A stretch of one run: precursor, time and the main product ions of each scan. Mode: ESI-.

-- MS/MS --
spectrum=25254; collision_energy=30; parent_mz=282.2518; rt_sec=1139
|ProductMz|Intensity|
|-----|-----|
|137.1528|5.9|
|256.2415|5.9|
|282.2521|100.0|

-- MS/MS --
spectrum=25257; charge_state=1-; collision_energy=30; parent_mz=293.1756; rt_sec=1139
|ProductMz|Intensity|
|-----|-----|
|134.1748|15.7|
|193.1590|100.0|
|249.1865|48.4|
|274.9555|15.6|
|293.1785|55.9|

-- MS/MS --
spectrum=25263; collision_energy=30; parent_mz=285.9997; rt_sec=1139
|ProductMz|Intensity|
|-----|-----|
|59.0139|100.0|
|105.0036|19.4|
|122.0341|20.7|
|201.9795|22.9|

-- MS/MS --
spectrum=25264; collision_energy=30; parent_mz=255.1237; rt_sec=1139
|ProductMz|Intensity|
|-----|-----|
|173.0469|98.3|
|255.1226|100.0|

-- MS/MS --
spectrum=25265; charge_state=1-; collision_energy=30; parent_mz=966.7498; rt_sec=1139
|ProductMz|Intensity|
|-----|-----|
|241.2179|27.4|
|279.2333|100.0|
|281.2501|14.8|
|283.2604|10.5|
|496.5773|11.0|
|582.0867|11.1|
|739.3458|10.2|
|788.2691|11.0|
|966.7631|30.1|

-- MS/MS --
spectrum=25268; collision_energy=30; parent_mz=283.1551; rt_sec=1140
|ProductMz|Intensity|
|-----|-----|
|201.0257|100.0|
|283.1586|64.2|

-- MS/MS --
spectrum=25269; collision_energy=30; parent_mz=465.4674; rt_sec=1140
|ProductMz|Intensity|
|-----|-----|
|59.0138|100.0|
|61.9884|14.0|
|119.0591|6.6|
|136.9867|6.5|
|162.9412|7.2|
|221.8616|7.2|
|405.2861|34.0|
|465.4715|32.0|

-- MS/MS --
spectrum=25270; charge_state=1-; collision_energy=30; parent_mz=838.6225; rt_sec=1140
|ProductMz|Intensity|
|-----|-----|
|100.9335|100.0|
|158.9754|70.4|

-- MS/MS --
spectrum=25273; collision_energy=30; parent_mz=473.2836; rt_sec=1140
|ProductMz|Intensity|
|-----|-----|
|59.0139|38.2|
|365.0412|9.4|
|473.2829|100.0|

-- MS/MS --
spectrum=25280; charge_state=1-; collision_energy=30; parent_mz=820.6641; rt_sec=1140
|ProductMz|Intensity|
|-----|-----|
|141.0169|100.0|
|678.6417|4.1|

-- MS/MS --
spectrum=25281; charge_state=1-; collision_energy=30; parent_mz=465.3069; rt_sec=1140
|ProductMz|Intensity|
|-----|-----|
|59.0138|100.0|
|61.9883|13.9|
|104.0993|6.6|
|142.1073|6.8|
|405.2841|34.7|

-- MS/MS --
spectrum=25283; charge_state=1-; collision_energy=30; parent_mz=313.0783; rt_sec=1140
|ProductMz|Intensity|
|-----|-----|
|59.0137|27.2|
|74.9912|5.2|
|91.0220|100.0|
|282.1142|4.8|

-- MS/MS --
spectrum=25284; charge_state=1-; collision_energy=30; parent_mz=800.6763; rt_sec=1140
|ProductMz|Intensity|
|-----|-----|
|121.0293|100.0|
|205.8523|4.1|
|254.2500|4.9|
|436.4182|4.2|
|678.6411|76.8|
|679.6437|11.3|

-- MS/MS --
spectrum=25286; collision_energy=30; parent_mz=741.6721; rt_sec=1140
|ProductMz|Intensity|
|-----|-----|
|253.2178|6.2|
|254.2221|4.4|
|396.3938|5.7|
|437.4199|4.3|
|438.4323|4.9|
|439.4339|9.6|
|450.4355|4.4|
|451.4357|11.9|
|645.6382|4.6|
|663.6456|4.3|
|680.6525|13.4|
|681.6551|100.0|
|682.6606|4.5|

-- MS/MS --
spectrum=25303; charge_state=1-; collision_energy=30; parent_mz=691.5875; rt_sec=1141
|ProductMz|Intensity|
|-----|-----|
|672.0740|100.0|

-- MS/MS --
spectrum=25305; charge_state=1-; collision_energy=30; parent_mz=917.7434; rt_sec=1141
|ProductMz|Intensity|
|-----|-----|
|204.3223|87.6|
|224.6955|100.0|
|314.0004|95.4|

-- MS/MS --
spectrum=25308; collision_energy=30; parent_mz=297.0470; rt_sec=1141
|ProductMz|Intensity|
|-----|-----|
|61.9722|86.4|
|121.0303|93.2|
|215.0940|89.0|
|238.8665|94.2|
|246.0664|100.0|

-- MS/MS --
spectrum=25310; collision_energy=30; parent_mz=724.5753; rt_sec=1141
|ProductMz|Intensity|
|-----|-----|
|109.0630|8.4|
|178.0641|26.6|
|253.2178|11.8|
|348.7143|9.2|
|366.3556|9.2|
|570.9769|9.3|
|664.6261|100.0|
|665.6401|16.5|
|678.6404|58.6|
|724.5780|25.8|

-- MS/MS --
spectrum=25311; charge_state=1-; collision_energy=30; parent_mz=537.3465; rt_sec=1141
|ProductMz|Intensity|
|-----|-----|
|59.0138|100.0|
|61.9883|42.7|
|63.0519|40.0|
|65.8913|37.4|
|67.8843|34.9|
|105.0994|33.2|
|167.1101|37.1|
|477.3219|65.7|

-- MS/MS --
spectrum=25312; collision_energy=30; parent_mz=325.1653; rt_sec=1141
|ProductMz|Intensity|
|-----|-----|
|93.9656|77.0|
|165.0486|68.5|
|167.0037|69.3|
|170.0515|76.3|
|288.9600|75.6|
|325.1630|100.0|

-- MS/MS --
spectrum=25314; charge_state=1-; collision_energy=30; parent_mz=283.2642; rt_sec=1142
|ProductMz|Intensity|
|-----|-----|
|201.0253|0.6|
|283.2643|100.0|

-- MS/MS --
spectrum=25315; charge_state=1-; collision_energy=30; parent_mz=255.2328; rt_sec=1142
|ProductMz|Intensity|
|-----|-----|
|87.0087|0.7|
|173.0449|0.5|
|255.2326|100.0|

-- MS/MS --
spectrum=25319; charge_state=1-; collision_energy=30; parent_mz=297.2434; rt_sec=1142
|ProductMz|Intensity|
|-----|-----|
|121.0292|5.3|
|297.2441|100.0|

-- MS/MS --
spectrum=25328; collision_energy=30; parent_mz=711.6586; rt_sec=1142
|ProductMz|Intensity|
|-----|-----|
|79.0751|45.8|
|253.2173|26.9|
|379.3970|30.6|
|380.3990|45.1|
|397.3700|27.9|
|398.3718|32.0|
|425.4023|86.7|
|426.4035|100.0|
|441.4152|25.9|
|468.4429|43.2|
|469.4460|70.4|
|480.4423|27.2|
|481.4474|58.5|
|651.6332|45.1|

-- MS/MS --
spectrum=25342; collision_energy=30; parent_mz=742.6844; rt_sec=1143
|ProductMz|Intensity|
|-----|-----|
|152.9956|33.6|
|194.8217|29.9|
|279.2353|32.5|
|281.2496|95.3|
|643.5197|31.1|
|682.6513|100.0|

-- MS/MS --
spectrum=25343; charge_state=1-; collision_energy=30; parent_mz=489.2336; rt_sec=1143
|ProductMz|Intensity|
|-----|-----|
|59.0139|100.0|
|75.7984|53.9|
|137.4078|50.8|
|413.7290|56.1|

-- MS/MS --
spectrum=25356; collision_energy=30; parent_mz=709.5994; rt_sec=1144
|ProductMz|Intensity|
|-----|-----|
|223.2074|6.5|
|224.2100|4.9|
|249.2237|7.3|
|253.2175|4.9|
|379.3962|6.1|
|406.4053|14.0|
|407.4085|22.4|
|425.4005|18.6|
|468.4425|12.5|
|480.4445|8.6|
|619.6215|9.5|
|648.6321|9.6|
|649.6343|100.0|
|650.6290|8.4|

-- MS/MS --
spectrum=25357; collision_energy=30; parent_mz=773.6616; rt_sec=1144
|ProductMz|Intensity|
|-----|-----|
|152.9958|20.9|
|205.1863|4.2|
|303.2335|100.0|
|303.2754|7.4|
|304.2366|42.9|
|305.2487|49.4|
|306.2547|18.3|
|307.2551|4.2|
|439.2282|6.5|
|713.6773|15.6|

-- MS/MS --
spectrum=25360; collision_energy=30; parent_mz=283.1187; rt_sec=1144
|ProductMz|Intensity|
|-----|-----|
|201.0261|100.0|

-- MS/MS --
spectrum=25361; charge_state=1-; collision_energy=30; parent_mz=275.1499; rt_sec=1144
|ProductMz|Intensity|
|-----|-----|
|59.0138|93.8|
|73.0294|38.1|
|87.0087|49.6|
|99.0454|35.6|
|275.1518|100.0|

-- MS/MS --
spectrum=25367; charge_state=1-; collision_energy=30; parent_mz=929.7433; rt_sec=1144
|ProductMz|Intensity|
|-----|-----|
|535.9510|100.0|
|699.6379|96.8|
|871.3514|99.4|

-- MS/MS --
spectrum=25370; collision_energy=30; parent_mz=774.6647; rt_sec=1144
|ProductMz|Intensity|
|-----|-----|
|279.1411|26.8|
|303.2353|82.5|
|304.2383|61.8|
|305.2456|35.6|
|382.0386|29.0|
|715.5895|100.0|

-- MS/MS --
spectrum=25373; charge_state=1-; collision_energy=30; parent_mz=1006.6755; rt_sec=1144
|ProductMz|Intensity|
|-----|-----|
|277.2186|100.0|
|278.2203|68.7|
|281.2494|59.4|
|305.2496|28.6|
|627.0994|22.2|
|891.3434|25.0|

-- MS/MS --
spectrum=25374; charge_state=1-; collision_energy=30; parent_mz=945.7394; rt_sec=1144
|ProductMz|Intensity|
|-----|-----|
|276.8289|100.0|
|303.7654|91.2|
|525.6234|93.1|
|703.4061|84.1|
|793.5607|86.5|

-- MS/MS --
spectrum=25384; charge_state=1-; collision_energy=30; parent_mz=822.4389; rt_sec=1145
|ProductMz|Intensity|
|-----|-----|
|90.0204|82.4|
|136.2138|96.5|
|185.1837|100.0|
|396.7783|89.7|

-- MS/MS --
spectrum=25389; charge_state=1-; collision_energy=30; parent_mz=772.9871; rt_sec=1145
|ProductMz|Intensity|
|-----|-----|
|152.9960|20.3|
|303.2332|100.0|
|304.2355|18.8|
|305.2484|57.1|
|306.2522|9.7|
|439.2261|6.7|
|712.6727|25.2|

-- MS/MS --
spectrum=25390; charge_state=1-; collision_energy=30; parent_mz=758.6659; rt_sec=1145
|ProductMz|Intensity|
|-----|-----|
|121.0294|100.0|

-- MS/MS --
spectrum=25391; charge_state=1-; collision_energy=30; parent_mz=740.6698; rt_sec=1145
|ProductMz|Intensity|
|-----|-----|
|152.9959|16.1|
|225.0882|12.2|
|282.9347|16.3|
|321.6751|12.6|
|329.0396|15.0|
|680.6525|17.0|
|681.6538|100.0|

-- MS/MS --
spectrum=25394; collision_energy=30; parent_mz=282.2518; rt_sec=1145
|ProductMz|Intensity|
|-----|-----|
|68.3401|5.9|
|75.2626|6.8|
|204.1463|6.9|
|220.2322|6.3|
|282.2517|100.0|

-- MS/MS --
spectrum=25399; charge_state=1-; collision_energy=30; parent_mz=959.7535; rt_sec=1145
|ProductMz|Intensity|
|-----|-----|
|347.1239|89.5|
|478.6461|100.0|

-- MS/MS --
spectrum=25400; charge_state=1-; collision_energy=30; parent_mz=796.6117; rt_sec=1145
|ProductMz|Intensity|
|-----|-----|
|100.9335|100.0|
|158.9753|56.2|
|279.0298|6.4|
|437.4265|6.9|
|519.2551|7.0|

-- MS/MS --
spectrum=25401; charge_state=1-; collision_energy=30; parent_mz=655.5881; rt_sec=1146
|ProductMz|Intensity|
|-----|-----|
|124.4395|86.2|
|135.0861|94.6|
|509.4131|87.5|
|588.6979|100.0|

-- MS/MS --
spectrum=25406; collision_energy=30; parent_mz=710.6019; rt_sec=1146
|ProductMz|Intensity|
|-----|-----|
|78.9638|26.3|
|241.2166|19.6|
|253.2167|27.6|
|379.3976|32.1|
|397.3716|9.8|
|424.4163|22.8|
|425.4004|100.0|
|452.4126|10.6|
|466.4309|12.3|
|468.4421|70.4|
|480.4426|60.4|
|650.6138|61.8|
|674.6559|10.7|
|692.6589|14.5|

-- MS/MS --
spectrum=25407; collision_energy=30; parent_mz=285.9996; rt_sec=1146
|ProductMz|Intensity|
|-----|-----|
|54.5709|17.2|
|59.0138|100.0|
|125.8118|18.5|
|127.4509|17.6|
|145.4154|20.0|
|154.2852|19.5|
|167.7288|18.6|
|267.1945|20.9|

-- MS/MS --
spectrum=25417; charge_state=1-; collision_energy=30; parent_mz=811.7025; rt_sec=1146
|ProductMz|Intensity|
|-----|-----|
|206.2500|99.8|
|234.2971|97.6|
|240.8321|100.0|
|794.6586|95.9|

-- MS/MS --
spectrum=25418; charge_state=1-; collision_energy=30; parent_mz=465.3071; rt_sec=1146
|ProductMz|Intensity|
|-----|-----|
|59.0138|100.0|
|61.9882|11.9|
|405.2884|35.1|

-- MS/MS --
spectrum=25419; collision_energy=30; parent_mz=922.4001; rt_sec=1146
|ProductMz|Intensity|
|-----|-----|
|100.9335|100.0|
|125.0229|9.9|
|158.9760|43.1|
|283.2637|63.9|
|284.2677|34.8|
|328.2205|9.2|
|688.6069|11.9|

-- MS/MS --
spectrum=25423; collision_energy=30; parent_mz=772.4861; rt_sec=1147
|ProductMz|Intensity|
|-----|-----|
|152.9961|20.7|
|175.9284|4.3|
|213.2530|4.0|
|301.2190|4.1|
|303.2328|100.0|
|304.2380|12.5|
|305.2487|49.3|
|306.2537|8.6|
|439.2246|8.7|
|516.9158|4.1|
|711.6720|12.3|
|712.6783|10.3|

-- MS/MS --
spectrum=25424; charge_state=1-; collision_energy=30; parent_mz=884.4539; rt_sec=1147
|ProductMz|Intensity|
|-----|-----|
|121.0294|100.0|
|392.5322|4.5|

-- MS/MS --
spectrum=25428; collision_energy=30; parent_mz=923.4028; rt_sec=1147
|ProductMz|Intensity|
|-----|-----|
|100.9333|100.0|
|107.0470|15.5|
|158.9755|41.4|
|278.1201|15.8|
|366.2598|16.1|
|639.8649|16.2|

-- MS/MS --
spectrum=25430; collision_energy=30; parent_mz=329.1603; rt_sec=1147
|ProductMz|Intensity|
|-----|-----|
|56.0050|33.5|
|59.0138|100.0|
|60.0640|30.6|
|143.0714|51.1|
|167.2007|33.3|
|319.1350|33.7|
|329.1627|92.1|

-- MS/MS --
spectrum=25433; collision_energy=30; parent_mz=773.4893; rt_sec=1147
|ProductMz|Intensity|
|-----|-----|
|152.9946|30.1|
|268.7421|6.5|
|303.2333|100.0|
|304.2373|38.1|
|305.2479|64.5|
|306.2530|23.8|
|712.6774|8.2|

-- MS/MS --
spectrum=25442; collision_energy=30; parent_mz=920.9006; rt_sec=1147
|ProductMz|Intensity|
|-----|-----|
|108.4504|14.4|
|121.5543|15.1|
|241.3173|18.7|
|283.2634|100.0|

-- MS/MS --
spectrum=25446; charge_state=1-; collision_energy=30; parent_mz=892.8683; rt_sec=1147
|ProductMz|Intensity|
|-----|-----|
|144.9392|20.7|
|146.9882|22.9|
|255.2331|100.0|
|303.2348|67.8|
|397.0085|24.5|
|409.4061|49.2|
|678.6323|32.4|

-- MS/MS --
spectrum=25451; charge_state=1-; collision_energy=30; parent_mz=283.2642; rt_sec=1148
|ProductMz|Intensity|
|-----|-----|
|283.1578|0.6|
|283.2643|100.0|

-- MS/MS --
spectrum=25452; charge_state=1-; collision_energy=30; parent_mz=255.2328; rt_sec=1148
|ProductMz|Intensity|
|-----|-----|
|128.8649|0.5|
|255.2327|100.0|

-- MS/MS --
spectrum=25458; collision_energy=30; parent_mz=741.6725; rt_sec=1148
|ProductMz|Intensity|
|-----|-----|
|253.2160|5.0|
|411.4036|4.6|
|438.4277|7.3|
|439.4337|9.3|
|450.4295|4.2|
|451.4339|8.3|
|645.6386|6.2|
|679.6469|4.4|
|680.6481|12.4|
|681.6552|100.0|
|682.6626|7.5|

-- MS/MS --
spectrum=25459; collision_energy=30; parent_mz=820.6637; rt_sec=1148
|ProductMz|Intensity|
|-----|-----|
|141.0168|100.0|
|678.6384|5.0|

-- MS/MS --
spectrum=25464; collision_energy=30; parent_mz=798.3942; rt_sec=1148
|ProductMz|Intensity|
|-----|-----|
|100.9338|40.8|
|116.9292|39.2|
|117.0196|42.1|
|117.0558|51.3|
|118.9696|37.9|
|119.0355|100.0|
|126.8744|32.6|
|200.0557|36.6|
|333.6837|34.6|
|394.6529|34.9|

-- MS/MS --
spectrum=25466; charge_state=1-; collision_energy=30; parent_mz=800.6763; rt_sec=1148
|ProductMz|Intensity|
|-----|-----|
|121.0294|100.0|
|254.2499|4.2|
|365.3785|4.3|
|436.4172|5.5|
|678.6411|86.3|
|679.6470|10.7|

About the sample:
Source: Caenorhabditis elegans
Mass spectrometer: Thermo Orbitrap ID-X Tribrid
Preparation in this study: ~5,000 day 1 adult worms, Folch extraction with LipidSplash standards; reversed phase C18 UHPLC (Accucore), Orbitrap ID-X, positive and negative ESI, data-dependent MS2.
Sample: genotype: wild type; time: day 1 adult; medium: NGM plates with OP50, 51 mM NaCl; material: whole worms (day 1 adults); method: negative mode lipidomics, C18
Title: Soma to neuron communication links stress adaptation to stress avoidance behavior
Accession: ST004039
